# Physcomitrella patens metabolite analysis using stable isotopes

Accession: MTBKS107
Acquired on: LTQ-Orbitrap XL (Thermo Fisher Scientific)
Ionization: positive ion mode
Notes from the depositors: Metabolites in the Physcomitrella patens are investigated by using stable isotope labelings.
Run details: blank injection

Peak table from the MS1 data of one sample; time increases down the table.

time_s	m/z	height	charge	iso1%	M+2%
3267	386.254	7.9e3	-	-	-
3267	482.260	7.7e3	-	-	-
3267	604.333	7.5e3	-	-	-
3267	760.557	7.4e3	-	-	-
3267	688.499	6.9e3	-	-	-
3267	539.282	6.4e3	-	-	-
3270	670.562	9.9e3	-	-	-
3270	698.593	9.6e3	-	-	-
3270	628.551	8.9e3	-	-	-
3270	414.233	8.6e3	-	-	-
3270	632.437	8.6e3	-	-	-
3270	668.510	8.6e3	-	-	-
3270	684.577	8.5e3	-	-	-
3270	511.251	7.2e3	-	-	-
3270	780.226	7.1e3	-	-	-
3270	546.436	6.8e3	-	-	-
3270	395.388	6.1e3	-	-	-
3270	594.312	6.0e3	-	-	-
3270	598.431	6.0e3	-	-	-
3270	560.452	5.6e3	-	-	-
3272	498.291	9.2e3	-	-	-
3272	584.328	4.9e3	-	-	-
3272	770.541	4.9e3	-	-	-
3275	574.322	8.7e3	-	-	-
3278	484.436	1.3e4	-	-	-
3278	198.423	1.2e4	-	-	-
3278	570.509	1.1e4	-	-	-
3278	536.165	9.8e3	-	-	-
3278	554.317	9.4e3	-	-	-
3278	406.280	9.0e3	-	-	-
3278	622.380	8.5e3	-	-	-
3278	624.556	7.6e3	-	-	-
3278	572.379	7.1e3	-	-	-
3278	558.364	6.9e3	-	-	-
3278	682.598	6.6e3	-	-	-
3278	793.245	6.3e3	-	-	-
3278	632.400	6.0e3	-	-	-
3278	328.285	5.9e3	-	-	-
3280	456.405	1.3e4	-	-	-
3280	596.328	6.2e3	-	-	-
